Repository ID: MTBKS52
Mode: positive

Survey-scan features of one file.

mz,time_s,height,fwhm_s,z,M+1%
126.965,604,6.2e0,4,-,-
117.964,604,6.1e0,3,-,-
101.073,605,1.1e1,2,-,-
119.085,605,1.2e1,3,-,-
153.984,606,1.4e1,5,-,-
503.287,606,8.5e0,2,-,-
110.518,606,6.1e0,4,-,-
158.006,607,3.1e1,5,-,-
115.967,607,2.5e1,8,-,-
102.013,607,1.0e1,19,-,-
100.014,607,9.5e0,5,-,-
135.082,607,6.9e0,4,-,-
318.300,607,2.9e1,4,-,-
158.001,607,2.5e1,7,-,-
100.509,607,2.4e1,10,-,-
113.018,608,8.1e0,5,-,-
114.970,608,8.1e0,9,-,-
171.994,608,1.1e1,3,-,-
142.959,608,7.1e0,4,-,-
169.977,609,1.3e1,4,-,-
128.953,609,4.2e1,21,-,-
113.965,610,5.8e1,33,-,-
156.969,610,1.1e1,3,-,-
139.019,610,7.1e0,5,-,-
346.295,611,4.7e1,4,-,-
143.959,611,1.9e1,6,-,-
154.990,611,1.7e1,6,-,-
141.965,612,5.5e1,8,-,-
100.009,612,9.1e0,7,-,-
142.973,612,7.1e0,6,-,-
137.986,613,6.6e0,4,-,-
111.121,613,6.1e0,4,-,-
139.991,614,2.7e1,14,-,-
112.963,614,1.1e1,10,-,-
158.003,615,3.4e1,8,-,-
241.888,615,2.3e1,6,-,-
100.508,615,2.2e1,6,-,-
159.964,615,1.0e1,9,-,-
186.961,616,4.4e1,16,-,-
111.984,616,2.0e1,3,-,-
130.003,616,1.1e1,6,-,-
115.966,617,2.2e1,10,-,-
139.029,617,6.1e0,6,-,-
360.311,617,4.1e1,4,-,-
135.119,617,2.2e1,4,-,-
143.957,617,1.5e1,8,-,-
390.323,618,1.5e1,3,-,-
241.892,619,1.4e1,4,-,-
707.342,619,2.9e1,3,-,-
678.374,620,2.3e1,3,-,-
1043.000,620,1.5e1,4,-,-
706.820,620,3.6e1,3,-,-
569.239,620,2.9e1,4,-,-
358.162,620,1.2e1,3,-,-
573.226,621,1.9e1,3,-,-
516.322,621,1.8e1,4,-,-
677.364,621,4.6e1,5,-,-
102.018,621,8.1e0,4,-,-
102.033,622,7.1e0,5,-,-
154.994,622,1.8e1,9,-,-
111.521,623,2.2e1,31,-,-
113.013,623,1.4e1,7,-,-
390.320,624,2.5e1,3,-,-
139.987,626,3.3e1,15,-,-
115.965,627,2.2e1,6,-,-
111.985,627,1.9e1,8,-,-
140.991,627,1.7e1,8,-,-
128.954,627,3.9e1,4,-,-
158.005,627,3.0e1,8,-,-
335.265,628,3.8e1,7,-,-
112.517,628,1.3e1,4,-,-
100.014,628,7.1e0,10,-,-
186.959,629,3.0e1,9,-,-
617.243,629,2.2e1,2,-,-
143.962,629,2.1e1,8,-,-
102.011,629,1.5e1,3,-,-
112.960,629,1.1e1,3,-,-
452.240,630,3.7e1,4,-,-
493.280,630,1.4e1,4,-,-
333.156,630,6.1e0,4,-,-
181.118,630,2.0e1,4,-,-
240.094,630,1.6e1,4,-,-
213.147,630,1.5e1,3,-,-
113.015,630,1.2e1,4,-,-
139.991,631,3.5e1,3,-,-
156.992,631,9.1e0,9,-,-
144.972,632,6.1e0,5,-,-
115.963,632,2.1e1,6,-,-
241.882,632,1.8e1,6,-,-
171.994,632,8.8e0,4,-,-
113.963,633,3.9e1,6,-,-
128.952,633,3.6e1,10,-,-
169.978,633,1.1e1,5,-,-
101.072,633,1.0e1,7,-,-
110.524,634,6.6e0,4,-,-
186.963,634,3.5e1,4,-,-
111.518,634,2.0e1,8,-,-
130.008,634,1.6e1,8,-,-
158.010,635,2.8e1,5,-,-
704.832,635,4.1e1,3,-,-
668.348,635,1.1e1,4,-,-
515.318,636,5.7e1,3,-,-
733.305,636,5.0e1,3,-,-
368.147,636,4.1e1,5,-,-
677.368,636,3.7e1,3,-,-
707.329,636,3.1e1,3,-,-
707.820,636,8.1e0,3,-,-
145.955,636,7.1e0,4,-,-
365.646,637,7.9e0,4,-,-
595.288,637,4.6e1,4,-,-
577.273,637,2.6e1,4,-,-
468.293,639,1.9e1,5,-,-
115.967,639,1.8e1,4,-,-
243.889,640,1.3e1,4,-,-
110.018,641,3.7e1,70,-,-
111.521,641,2.2e1,3,-,-
102.014,641,1.0e1,4,-,-
169.976,641,1.0e1,4,-,-
575.177,641,7.1e0,4,-,-
158.004,641,3.4e1,21,-,-
143.964,641,2.2e1,5,-,-
101.069,641,1.2e1,8,-,-
154.991,642,2.5e1,8,-,-
146.978,642,6.1e0,6,-,-
128.954,643,4.2e1,25,-,-
114.972,643,1.3e1,2,-,-
492.270,644,4.6e1,5,-,-
139.990,644,3.3e1,5,-,-
452.236,644,2.2e1,4,-,-
130.005,645,1.3e1,3,-,-
241.889,645,1.2e1,7,-,-
156.966,645,8.4e0,2,-,-
159.968,645,1.0e1,7,-,-
117.963,645,1.0e1,10,-,-
156.997,645,7.8e0,5,-,-
144.984,645,6.1e0,10,-,-
100.509,646,3.3e1,50,-,-
143.963,646,1.9e1,4,-,-
236.938,646,6.1e0,4,-,-
184.990,647,2.2e1,6,-,-
115.965,647,2.9e1,21,-,-
141.960,648,5.0e1,8,-,-
111.521,649,2.1e1,5,-,-
520.269,650,4.8e1,4,-,-
111.983,650,1.7e1,14,-,-
243.885,650,1.1e1,8,-,-
140.959,650,1.0e1,4,-,-
199.989,650,8.1e0,3,-,-
100.012,650,8.1e0,6,-,-
113.965,650,5.6e1,54,-,-
140.997,650,1.5e1,4,-,-
112.520,650,1.3e1,10,-,-
159.969,650,1.2e1,7,-,-
138.977,651,1.0e1,5,-,-
112.964,652,1.7e1,4,-,-
184.983,655,2.1e1,8,-,-
130.009,655,1.3e1,8,-,-
102.009,656,1.2e1,4,-,-
139.987,656,3.4e1,6,-,-
130.968,656,2.7e1,13,-,-
182.976,657,2.3e1,6,-,-
165.994,657,1.2e1,3,-,-
100.009,657,9.1e0,6,-,-
169.977,658,1.5e1,11,-,-
531.405,658,6.7e0,6,-,-
101.509,659,9.1e0,4,-,-
577.278,659,4.2e1,3,-,-
828.338,659,7.5e0,3,-,-
243.887,659,6.1e0,3,-,-
317.211,660,7.1e0,5,-,-
831.336,661,1.5e1,7,-,-
159.966,661,1.1e1,4,-,-
145.932,662,1.1e1,5,-,-
137.966,662,7.5e0,3,-,-
139.990,662,3.8e1,16,-,-
829.345,663,1.6e1,5,-,-
116.976,663,6.8e0,4,-,-
102.021,664,1.0e1,6,-,-
792.463,664,1.1e1,3,-,-
832.374,664,8.8e0,3,-,-
186.957,665,5.1e1,15,-,-
101.072,665,1.2e1,23,-,-
303.885,666,7.1e0,5,-,-
263.233,666,1.1e1,4,-,-
128.952,667,3.6e1,13,-,-
139.986,667,3.1e1,5,-,-
307.199,668,1.4e1,3,-,-
145.935,668,9.1e0,4,-,-
559.164,669,5.6e1,5,1,42
154.993,669,2.3e1,3,-,-
211.035,669,9.1e0,3,-,-
280.083,669,9.1e0,3,-,-
559.172,669,4.7e1,4,1,50
488.249,669,4.5e1,4,-,-
1063.402,669,1.6e1,4,-,-
113.018,669,1.4e1,3,-,-
101.505,669,7.1e0,5,-,-
335.246,670,3.2e1,5,-,-
229.043,670,1.2e1,4,-,-
241.888,670,1.0e1,4,-,-
117.958,670,1.3e1,10,-,-
102.010,670,7.1e0,5,-,-
532.210,671,9.1e0,5,-,-
156.965,671,6.1e0,7,-,-
184.981,672,2.9e1,4,-,-
112.518,672,1.2e1,4,-,-
480.303,673,3.2e1,5,-,-
113.016,673,1.4e1,4,-,-
241.880,674,1.7e1,5,-,-
139.990,674,3.6e1,10,-,-
157.999,674,1.6e1,6,-,-
141.959,675,4.0e1,3,-,-
130.010,675,1.3e1,3,-,-
412.209,676,4.1e1,4,-,-
620.251,676,1.5e1,3,-,-
102.015,676,8.1e0,7,-,-
542.326,676,3.9e1,5,-,-
547.287,676,1.7e1,3,-,-
154.967,677,7.3e0,3,-,-
240.101,677,2.8e1,3,-,-
130.970,677,2.7e1,10,-,-
335.170,677,1.5e1,3,-,-
104.109,678,8.1e0,4,-,-
596.310,678,3.7e1,4,1,38
184.987,678,2.6e1,6,-,-
112.519,679,1.6e1,10,-,-
333.234,679,1.2e1,4,-,-
632.192,679,5.1e1,4,-,-
636.187,679,3.5e1,4,-,-
637.195,680,4.1e1,4,-,-
776.428,680,1.1e1,3,-,-
113.964,681,4.2e1,3,-,-
568.231,681,3.7e1,5,-,-
775.429,681,2.2e1,3,-,-
617.231,681,1.5e1,2,-,-
515.319,681,1.3e1,4,-,-
335.260,682,4.8e1,4,-,-
569.228,682,2.3e1,4,-,-
543.276,682,2.0e1,3,-,-
309.026,682,7.1e0,5,-,-
560.372,682,4.1e1,4,-,-
182.980,682,1.3e1,4,-,-
337.277,683,4.1e1,5,-,-
117.961,683,1.5e1,7,-,-
113.020,683,1.7e1,5,-,-
701.366,683,1.6e1,5,-,-
286.117,683,1.4e1,3,-,-
153.985,683,9.1e0,5,-,-
696.407,684,1.5e1,3,-,-
757.420,684,1.5e1,5,-,-
137.960,684,8.1e0,5,-,-
482.323,684,3.5e1,4,-,-
158.002,684,2.2e1,4,-,-
141.963,685,5.2e1,17,-,-
165.987,685,1.4e1,8,-,-
130.011,685,1.3e1,4,-,-
169.975,685,1.2e1,6,-,-
775.429,686,2.8e1,5,-,-
776.412,686,1.3e1,5,-,-
149.957,686,8.9e0,3,-,-
223.992,686,1.0e1,7,-,-
158.005,687,2.0e1,5,-,-
111.981,688,1.4e1,4,-,-
112.968,688,1.2e1,5,-,-
480.301,688,3.8e1,5,-,-
144.985,688,8.2e0,4,-,-
149.026,688,6.1e0,3,-,-
130.968,689,2.6e1,13,-,-
506.243,689,1.8e1,4,-,-
111.985,689,1.1e1,5,-,-
535.205,689,9.9e0,3,-,-
460.277,689,3.4e1,4,-,-
211.033,689,7.9e0,4,-,-
565.188,689,6.1e0,6,-,-
505.257,690,5.8e1,5,-,-
527.240,690,5.2e1,5,1,26
100.009,690,8.8e0,11,-,-
128.953,690,3.0e1,7,-,-
984.551,690,1.7e1,5,-,-
1013.518,690,8.1e0,4,-,-
138.976,690,7.1e0,9,-,-
471.251,691,2.4e1,4,-,-
143.962,691,2.2e1,2,-,-
410.204,691,1.2e1,6,-,-
223.987,691,1.0e1,4,-,-
776.412,691,9.1e0,3,-,-
473.147,691,8.1e0,5,-,-
529.247,691,2.7e1,4,-,-
102.092,692,1.0e1,4,-,-
452.237,692,5.1e1,6,-,-
619.245,692,1.7e1,4,-,-
287.630,693,2.6e1,3,-,-
288.633,693,1.8e1,4,-,-
548.299,693,1.2e1,3,-,-
130.011,693,1.0e1,7,-,-
453.232,693,8.9e0,5,-,-
137.961,693,6.5e0,5,-,-
100.014,693,7.1e0,2,-,-
112.514,694,1.4e1,4,-,-
101.066,694,1.2e1,5,-,-
139.988,695,3.8e1,13,-,-
366.318,695,6.1e0,5,-,-
186.959,695,2.7e1,5,-,-
128.954,695,2.1e1,8,-,-
632.194,695,1.6e1,6,-,-
369.091,695,6.8e0,6,-,-
601.275,696,1.7e1,4,-,-
165.987,696,1.3e1,7,-,-
171.996,696,7.1e0,3,-,-
497.312,696,5.1e1,5,-,-
568.225,696,4.5e1,5,-,-
538.300,697,5.6e1,4,-,-
533.340,697,3.7e1,3,-,-
569.240,697,3.6e1,5,-,-
571.229,697,3.5e1,4,-,-
243.212,697,2.3e1,4,-,-
539.265,697,2.2e1,6,-,-
546.357,697,5.2e1,4,-,-
543.772,697,2.8e1,4,-,-
547.375,697,2.1e1,5,-,-
286.113,698,1.4e1,5,-,-
115.964,698,2.2e1,7,-,-
130.008,699,1.5e1,10,-,-
542.764,699,1.0e1,4,-,-
154.994,699,1.4e1,3,-,-
171.991,700,7.1e0,2,-,-
143.964,700,2.9e1,6,-,-
169.979,701,1.1e1,4,-,-
185.989,701,6.1e0,4,-,-
579.284,701,4.3e1,6,-,-
282.913,701,8.1e0,4,-,-
130.968,703,2.1e1,12,-,-
111.983,704,1.8e1,4,-,-
112.515,704,2.2e1,7,-,-
115.962,704,2.0e1,3,-,-
113.016,705,2.1e1,22,-,-
146.974,705,6.1e0,3,-,-
125.963,705,9.1e0,3,-,-
165.988,705,8.1e0,6,-,-
182.975,706,2.7e1,2,-,-
141.962,706,5.4e1,6,-,-
115.967,706,2.9e1,13,-,-
117.961,706,9.9e0,5,-,-
1102.831,707,1.1e1,4,-,-
184.988,707,3.2e1,5,-,-
335.148,707,2.4e1,3,-,-
478.302,707,1.2e1,3,-,-
139.989,708,4.7e1,29,-,-
280.240,708,4.8e1,3,-,-
112.959,708,9.1e0,4,-,-
836.577,709,1.0e1,4,-,-
143.959,709,2.7e1,10,-,-
245.882,709,9.1e0,3,-,-
141.964,710,5.2e1,5,-,-
165.988,711,1.0e1,5,-,-
158.004,711,2.0e1,5,-,-
792.554,711,1.7e1,4,-,-
748.523,711,1.2e1,5,-,-
243.882,712,1.0e1,4,-,-
497.333,713,2.1e1,4,-,-
165.992,713,1.2e1,4,-,-
101.073,713,1.1e1,5,-,-
102.009,713,9.1e0,2,-,-
112.957,714,1.1e1,3,-,-
529.257,714,1.1e1,4,-,-
137.966,714,9.1e0,5,-,-
113.965,715,4.8e1,27,-,-
141.960,715,4.2e1,8,-,-
471.261,715,2.8e1,4,-,-
155.003,715,1.6e1,2,-,-
140.993,715,2.1e1,5,-,-
182.189,715,7.1e0,5,-,-
184.985,716,3.4e1,10,-,-
630.477,716,7.1e0,3,-,-
433.241,716,5.0e1,9,-,-
660.481,716,1.9e1,4,-,-
113.018,716,1.4e1,4,-,-
128.951,717,2.4e1,14,-,-
223.988,717,1.2e1,3,-,-
507.408,717,8.1e0,5,-,-
102.012,717,6.1e0,4,-,-
144.983,717,9.1e0,5,-,-
110.017,718,3.4e1,35,-,-
434.249,718,8.8e0,3,-,-
114.018,718,7.7e0,5,-,-
101.503,718,7.5e0,3,-,-
102.091,718,6.1e0,3,-,-
577.393,719,1.9e1,4,-,-
117.958,719,1.6e1,3,-,-
142.996,720,9.1e0,4,-,-
125.962,720,6.4e0,8,-,-
511.387,720,2.6e1,4,-,-
556.431,720,2.1e1,2,-,-
542.421,720,2.1e1,6,-,-
534.377,720,1.7e1,5,-,-
415.315,720,1.6e1,4,-,-
586.443,720,1.2e1,5,-,-
169.980,720,9.1e0,3,-,-
349.289,720,7.1e0,4,-,-
137.971,721,1.2e1,8,-,-
